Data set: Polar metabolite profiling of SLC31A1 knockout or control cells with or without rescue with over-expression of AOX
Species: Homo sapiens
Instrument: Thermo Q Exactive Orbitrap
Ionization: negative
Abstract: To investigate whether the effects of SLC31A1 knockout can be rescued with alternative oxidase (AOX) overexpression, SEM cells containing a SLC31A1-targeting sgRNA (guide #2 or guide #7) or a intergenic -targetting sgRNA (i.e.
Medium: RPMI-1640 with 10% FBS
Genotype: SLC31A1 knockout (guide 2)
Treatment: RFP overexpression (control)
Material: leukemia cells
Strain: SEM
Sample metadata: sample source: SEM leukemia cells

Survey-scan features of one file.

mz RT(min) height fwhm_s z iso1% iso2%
446.972 2.54 1.3e7 55 1 18 8
150.002 2.54 5.3e6 77 - - -
164.989 2.54 3.8e6 177 1 8 -
147.020 2.54 3.1e6 38 1 8 -
180.988 2.54 3.1e6 74 - - -
122.007 2.60 3.0e6 71 - - -
179.996 2.65 5.0e6 75 - - -
161.990 2.65 2.1e6 74 - - -
138.020 2.77 2.4e6 27 - - -
381.970 2.87 1.8e6 20 - - -
410.961 2.87 3.2e6 20 1 16 8
94.981 2.97 3.6e6 30 - - -
170.010 2.97 1.8e6 22 - - -
458.910 3.02 1.5e7 25 1 17 16
365.976 3.02 5.4e6 25 1 15 10
124.994 3.02 2.4e6 6 - - -
138.986 3.10 2.4e6 9 - - -
156.959 3.10 1.8e6 10 - - -
426.938 3.19 1.5e8 28 1 17 12
126.968 3.20 1.1e7 12 - - -
292.965 3.20 9.8e6 49 1 15 -
338.958 3.20 7.6e6 31 - - -
147.020 3.20 2.8e6 37 - - -
122.991 3.22 1.5e7 13 - - -
129.019 3.22 4.8e6 6 - - -
135.057 3.22 3.6e6 15 - - -
291.957 3.22 1.7e6 34 - - -
94.981 3.25 3.4e6 25 - - -
139.989 3.25 2.6e6 6 - - -
822.915 3.27 4.4e6 50 - - -
107.991 3.27 3.1e6 18 - - -
382.948 3.29 2.7e6 42 - - -
129.019 3.30 1.6e7 12 - - -
228.951 3.30 9.6e6 40 - - -
101.024 3.30 2.1e6 13 - - -
111.009 3.30 1.8e6 21 - - -
87.885 3.32 1.6e6 6 - - -
106.996 3.32 1.5e6 4 - - -
184.961 3.35 6.3e7 59 1 7 -
154.963 3.35 2.8e7 61 - - -
124.994 3.35 6.9e6 13 - - -
139.989 3.35 6.7e6 6 - - -
156.959 3.35 3.2e6 34 - - -
289.954 3.35 2.5e6 42 1 19 -
99.009 3.35 1.6e6 13 - - -
122.991 3.37 2.9e7 9 - - -
106.996 3.42 2.3e6 6 - - -
153.993 3.44 8.2e6 18 - - -
186.957 3.44 5.8e6 55 - - -
142.963 3.44 2.4e6 36 - - -
155.967 3.44 2.3e6 48 - - -
122.991 3.47 3.9e7 6 - - -
126.968 3.47 1.2e7 43 - - -
257.996 3.47 8.3e6 9 - - -
94.996 3.47 2.7e6 16 - - -
120.999 3.49 8.0e6 33 - - -
258.092 3.49 3.5e6 9 - - -
257.868 3.49 2.7e6 12 - - -
394.751 3.49 1.7e6 3 - - -
394.897 3.51 1.9e6 7 - - -
153.993 3.52 8.0e6 10 - - -
307.004 3.54 1.9e6 7 - - -
394.931 3.57 3.5e6 18 - - -
306.971 3.57 2.0e6 9 - - -
123.986 3.57 2.0e6 24 - - -
394.763 3.57 1.9e6 9 - - -
258.010 3.59 5.7e6 13 - - -
258.018 3.59 2.0e6 13 - - -
823.918 3.59 2.2e6 19 - - -
154.994 3.59 1.8e6 27 - - -
194.011 3.59 1.6e6 19 - - -
212.018 3.59 1.6e6 18 - - -
106.996 3.62 3.1e6 12 - - -
258.000 3.64 4.7e6 12 - - -
110.991 3.67 2.6e7 22 - - -
153.993 3.67 8.4e6 7 - - -
184.023 3.67 2.2e6 15 - - -
175.486 3.67 2.2e6 16 - - -
198.014 3.67 1.7e6 6 - - -
138.981 3.67 1.6e6 7 - - -
122.991 3.69 5.1e7 6 - - -
200.013 3.69 2.1e6 19 - - -
258.100 3.69 1.8e6 7 - - -
151.981 3.72 5.8e6 28 - - -
229.960 3.72 4.6e6 62 - - -
94.996 3.72 3.6e6 13 - - -
395.051 3.74 1.7e6 6 - - -
232.986 3.74 3.1e6 10 - - -
197.481 3.74 1.8e6 18 - - -
306.949 3.76 1.9e6 25 - - -
306.957 3.76 1.7e6 10 - - -
153.993 3.77 1.0e7 4 - - -
215.988 3.77 2.0e6 27 - - -
258.010 3.79 7.6e6 18 - - -
618.958 3.79 1.6e6 28 - - -
202.987 3.79 1.8e6 27 - - -
201.002 3.82 1.9e6 37 - - -
307.004 3.84 2.6e6 12 - - -
379.008 3.84 2.3e6 9 - - -
277.992 3.86 2.9e6 25 - - -
258.977 3.86 8.1e6 9 - - -
422.998 3.86 2.1e6 16 - - -
353.975 3.86 2.1e6 28 - - -
232.994 3.89 3.5e6 7 - - -
112.987 3.89 2.1e6 50 - - -
228.008 3.89 1.5e6 12 - - -
175.486 3.91 3.0e6 15 - - -
138.968 3.91 1.9e6 37 - - -
189.979 3.91 1.6e6 12 - - -
169.996 3.91 1.5e6 6 - - -
153.993 3.94 9.9e6 9 - - -
154.996 3.94 2.2e6 13 - - -
243.985 3.94 2.0e6 24 - - -
293.967 3.94 1.5e6 5 - - -
122.991 3.96 5.6e7 18 - - -
110.991 3.96 3.2e7 18 - - -
140.982 3.96 1.6e7 36 - - -
394.931 3.96 4.4e6 19 - - -
257.876 3.96 3.4e6 8 - - -
87.997 3.96 2.4e6 15 - - -
138.980 3.96 2.2e6 6 - - -
153.992 3.99 7.4e6 6 - - -
202.987 3.99 3.3e6 18 - - -
257.867 3.99 3.1e6 4 - - -
257.995 4.01 1.5e7 48 - - -
138.991 4.01 2.6e6 7 - - -
306.967 4.04 4.0e6 45 - - -
307.002 4.04 2.9e6 9 - - -
395.052 4.06 1.9e6 6 - - -
258.096 4.06 3.7e6 3 - - -
394.754 4.06 3.3e6 5 - - -
87.996 4.06 2.4e6 7 - - -
394.897 4.08 3.0e6 13 - - -
258.977 4.09 9.7e6 10 - - -
258.000 4.09 5.9e6 7 - - -
177.979 4.09 3.8e6 34 - - -
258.011 4.11 8.5e6 12 - - -
395.169 4.11 2.5e6 12 - - -
151.981 4.11 8.1e6 24 - - -
153.989 4.11 2.7e6 45 - - -
150.002 4.11 2.2e6 13 - - -
140.991 4.11 1.9e6 9 - - -
138.991 4.14 3.1e6 12 - - -
394.987 4.16 8.0e6 10 - - -
257.963 4.16 6.2e6 6 - - -
154.995 4.16 2.6e6 28 - - -
258.027 4.16 2.5e6 37 - - -
257.938 4.16 2.5e6 61 - - -
306.957 4.18 2.1e6 24 - - -
213.992 4.19 2.7e7 101 - - -
178.987 4.19 2.3e6 24 - - -
394.747 4.21 1.9e6 10 - - -
153.993 4.21 8.9e6 6 - - -
175.010 4.21 6.3e6 93 - - -
257.866 4.21 3.6e6 13 - - -
262.984 4.21 2.4e6 6 - - -
200.984 4.21 2.3e6 10 - - -
198.015 4.21 1.9e6 25 - - -
138.988 4.24 6.2e6 13 - - -
258.098 4.24 4.1e6 4 - - -
87.997 4.24 3.1e6 9 - - -
111.994 4.24 3.0e6 50 - - -
205.974 4.24 2.7e6 30 - - -
138.980 4.24 2.3e6 16 - - -
395.185 4.24 2.1e6 4 - - -
197.992 4.24 1.7e6 6 - - -
257.945 4.26 3.1e6 35 - - -
122.991 4.26 5.9e7 19 1 9 20
260.981 4.26 3.3e7 97 - - -
233.982 4.26 1.5e7 94 - - -
258.000 4.26 7.2e6 6 - - -
162.002 4.26 5.5e6 98 - - -
214.987 4.26 4.5e6 74 - - -
395.169 4.26 2.8e6 9 - - -
259.970 4.26 2.6e6 9 - - -
215.988 4.26 2.1e6 6 - - -
230.995 4.26 1.8e6 6 - - -
110.991 4.29 3.2e7 19 - - -
196.979 4.29 2.4e7 93 - - -
174.984 4.29 1.9e7 89 2 18 -
257.996 4.29 1.8e7 42 - - -
394.993 4.29 1.2e7 39 - - -
308.991 4.29 8.8e6 95 - - -
234.970 4.29 2.6e6 6 - - -
139.023 4.29 2.3e6 10 - - -
197.977 4.29 2.2e6 12 - - -
228.997 4.29 2.0e6 3 - - -
257.971 4.31 1.4e7 10 - - -
153.992 4.31 9.7e6 16 - - -
203.995 4.31 8.5e6 99 - - -
258.089 4.31 6.5e6 23 - - -
106.996 4.31 4.9e6 9 - - -
306.971 4.31 4.4e6 9 - - -
229.959 4.31 4.3e6 12 - - -
98.743 4.31 4.2e6 56 - - -
352.981 4.31 3.1e6 19 - - -
233.977 4.31 1.7e6 6 - - -
226.009 4.33 5.5e6 96 - - -
205.987 4.36 1.2e7 104 - - -
395.181 4.36 3.1e6 7 - - -
394.897 4.38 3.7e6 7 - - -
422.998 4.38 1.6e6 15 - - -
231.983 4.38 2.8e7 98 - - -
243.986 4.38 2.7e6 16 - - -
197.481 4.38 2.4e6 25 - - -
241.974 4.38 1.8e6 15 - - -
153.993 4.41 1.1e7 19 - - -
275.973 4.41 6.4e6 86 - - -
258.096 4.41 4.8e6 8 - - -
305.970 4.41 4.4e6 97 - - -
140.991 4.41 2.1e6 19 - - -
246.986 4.41 1.8e6 6 - - -
305.979 4.41 1.7e6 6 - - -
123.999 4.43 8.6e6 50 - - -
394.931 4.43 5.1e6 27 - - -
184.023 4.43 2.7e6 40 - - -
198.990 4.46 1.1e7 105 - - -
310.977 4.46 1.8e6 6 - - -
122.991 4.48 5.9e7 10 - - -
231.990 4.48 2.7e7 102 - - -
258.000 4.48 8.0e6 16 - - -
277.976 4.48 8.0e6 15 - - -
398.967 4.48 5.3e6 53 - - -
198.002 4.48 3.4e6 48 - - -
198.014 4.48 2.2e6 10 - - -
200.984 4.48 1.6e6 12 - - -
275.980 4.50 5.4e7 104 - - -
151.981 4.51 8.3e6 24 - - -
201.992 4.51 7.1e6 104 - - -
171.015 4.51 6.0e6 98 - - -
229.016 4.51 2.1e6 7 - - -
394.897 4.53 4.1e6 37 - - -
277.991 4.53 3.3e6 3 - - -
164.018 4.53 4.6e6 76 - - -
261.974 4.53 3.5e6 9 - - -
259.970 4.53 3.5e6 9 - - -
200.014 4.53 2.6e6 71 - - -
178.987 4.53 1.7e6 9 - - -
394.924 4.55 1.1e7 22 - - -
306.957 4.55 2.4e6 44 - - -
138.020 4.56 3.0e7 122 - - -
230.982 4.56 8.3e6 12 - - -
107.991 4.56 7.6e6 114 - - -
87.996 4.56 3.4e6 6 - - -
154.997 4.56 3.4e6 10 - - -
262.984 4.56 2.7e6 22 - - -
112.987 4.56 2.5e6 33 - - -
188.984 4.56 2.3e6 34 - - -
232.994 4.58 3.7e6 13 - - -
394.883 4.58 2.8e6 3 - - -
257.993 4.58 1.6e7 15 - - -
245.982 4.58 8.6e6 88 - - -
212.984 4.58 7.1e6 95 - - -
228.008 4.58 2.2e6 49 - - -
258.100 4.60 2.5e6 12 - - -
138.986 4.61 3.9e8 107 - - -
259.978 4.61 2.5e8 105 - - -
155.993 4.61 1.9e7 104 - - -
242.982 4.61 1.9e7 103 - - -
106.996 4.61 5.8e6 7 - - -
189.992 4.61 3.2e6 24 - - -
168.046 4.61 2.7e6 6 - - -
261.990 4.61 2.4e6 7 - - -
258.026 4.61 2.2e6 15 - - -
169.995 4.61 1.9e6 10 - - -
110.991 4.63 3.7e7 49 - - -
155.000 4.63 2.5e7 104 - - -
394.931 4.63 5.6e6 7 - - -
352.982 4.63 2.9e6 49 - - -
235.978 4.63 2.1e6 7 - - -
246.985 4.63 1.7e6 7 - - -
301.012 4.65 7.1e6 88 - - -
394.883 4.65 2.2e6 7 - - -
273.977 4.66 5.7e7 103 - - -
154.985 4.66 1.2e7 105 - - -
153.993 4.66 9.4e6 12 1 19 20
307.003 4.66 3.6e6 12 - - -
153.989 4.66 3.2e6 12 - - -
353.975 4.66 2.7e6 29 - - -
795.943 4.66 2.1e6 22 - - -
257.959 4.68 9.6e6 34 - - -
257.945 4.68 3.7e6 53 - - -
217.987 4.68 7.3e6 98 - - -
154.996 4.68 3.1e6 10 - - -
215.988 4.68 2.2e6 21 - - -
176.018 4.68 2.0e6 6 - - -
228.997 4.68 2.0e6 13 - - -
277.991 4.70 3.8e6 4 - - -
106.996 4.71 5.1e6 6 - - -
123.986 4.71 3.8e6 39 - - -
258.018 4.73 3.6e6 85 - - -
94.996 4.73 5.5e6 44 - - -
321.985 4.73 3.4e6 21 - - -
225.997 4.73 3.4e6 31 - - -
122.993 4.73 1.8e6 7 - - -
152.989 4.76 2.1e8 114 - - -
260.993 4.76 3.4e7 96 - - -
257.971 4.76 1.3e7 6 - - -
258.093 4.76 7.1e6 25 - - -
171.988 4.76 5.9e6 101 - - -
124.987 4.76 3.4e6 107 - - -
184.023 4.76 2.5e6 36 - - -
350.976 4.77 1.5e8 105 - - -
87.885 4.78 1.8e7 64 - - -
395.177 4.78 4.8e6 8 - - -
306.971 4.78 3.2e6 10 - - -
206.990 4.78 1.7e6 6 - - -
276.988 4.80 3.3e7 93 - - -
307.015 4.80 2.2e6 95 - - -
153.997 4.80 3.9e8 110 - - -
790.943 4.80 3.7e8 64 - - -
792.941 4.80 7.7e7 61 1 37 10
394.945 4.80 1.8e7 83 - - -
123.999 4.80 9.2e6 30 - - -
228.979 4.80 7.9e6 80 - - -
244.974 4.80 7.4e6 96 - - -
257.963 4.80 6.4e6 10 - - -
394.931 4.80 6.4e6 30 - - -
87.884 4.80 5.5e6 64 - - -
277.995 4.80 4.8e6 56 - - -
98.743 4.80 4.8e6 46 - - -
258.010 4.82 1.0e7 62 - - -
352.971 4.83 1.6e7 89 - - -
306.967 4.83 4.2e6 13 - - -
307.004 4.83 4.0e6 6 - - -
201.021 4.83 3.2e6 30 - - -
395.969 4.85 3.9e8 95 - - -
394.913 4.85 1.2e7 34 - - -
257.954 4.85 1.0e7 12 - - -
306.949 4.85 3.0e6 82 - - -
307.989 4.85 7.2e7 104 - - -
257.995 4.85 1.9e7 30 - - -
227.005 4.85 1.8e7 93 - - -
172.023 4.85 9.7e6 96 - - -
257.874 4.85 6.3e6 6 - - -
261.996 4.85 5.0e6 62 - - -
88.106 4.85 1.9e6 30 - - -
395.168 4.87 3.6e6 12 - - -
261.213 4.87 3.4e6 104 - - -
351.979 4.88 2.2e7 101 - - -
199.010 4.88 1.8e7 104 - - -
134.007 4.88 3.8e6 90 - - -
154.996 4.88 2.8e6 16 - - -
156.001 4.88 1.7e6 9 - - -
139.989 4.90 2.9e7 102 - - -
200.018 4.90 2.4e7 102 - - -
199.983 4.90 6.4e6 96 - - -
256.974 4.90 5.8e6 65 - - -
214.995 4.90 4.4e6 95 - - -
139.985 4.90 4.3e6 70 - - -
175.486 4.90 3.3e6 28 - - -
176.984 4.90 2.0e6 25 - - -
257.982 4.92 2.7e9 105 - - -
229.987 4.92 3.0e8 105 1 12 -
259.985 4.92 3.0e8 104 - - -
261.980 4.92 2.4e7 104 - - -
394.750 4.92 3.4e6 14 - - -
197.987 4.93 1.3e8 105 - - -
215.995 4.93 7.3e6 92 - - -
106.996 4.93 5.8e6 22 - - -
396.961 4.95 1.9e8 98 - - -
398.959 4.95 6.4e6 73 - - -
394.966 4.95 2.3e9 95 - - -
306.986 4.95 5.8e8 102 - - -
258.985 4.95 3.9e8 105 - - -
169.992 4.95 1.2e8 108 1 7 -
791.946 4.95 1.2e8 77 - - -
308.981 4.95 5.4e7 96 - - -
260.988 4.95 2.6e7 105 - - -
153.992 4.95 8.9e6 15 - - -
204.979 4.95 6.2e6 96 - - -
138.988 4.95 6.0e6 28 - - -
262.988 4.95 4.6e6 30 - - -
174.002 4.95 3.0e6 82 - - -
212.018 4.95 2.8e6 74 - - -
303.975 4.98 4.7e7 104 1 18 -
232.974 4.98 2.0e7 96 - - -
140.982 4.98 1.9e7 73 - - -
257.967 4.98 1.8e7 105 - - -
274.980 4.98 9.5e6 90 - - -
151.981 4.98 8.3e6 40 - - -
216.979 4.98 7.7e6 104 - - -
168.984 4.98 6.2e6 111 - - -
185.969 4.98 5.0e6 102 - - -
259.970 4.98 3.0e6 24 - - -
205.974 4.98 2.5e6 44 - - -
178.987 4.98 2.0e6 19 - - -
88.107 4.98 1.9e6 13 - - -
310.978 4.98 1.8e6 3 - - -
397.964 5.00 3.1e7 93 - - -
306.967 5.00 4.6e6 7 - - -
278.983 5.00 3.1e6 17 - - -
243.985 5.00 1.8e6 9 - - -
108.003 5.00 1.7e6 30 - - -
243.990 5.02 1.9e6 28 - - -
394.993 5.03 1.2e7 10 - - -
135.986 5.03 7.4e6 113 - - -
258.090 5.03 6.5e6 19 - - -
241.974 5.03 2.1e6 15 - - -
197.006 5.03 2.1e6 6 - - -
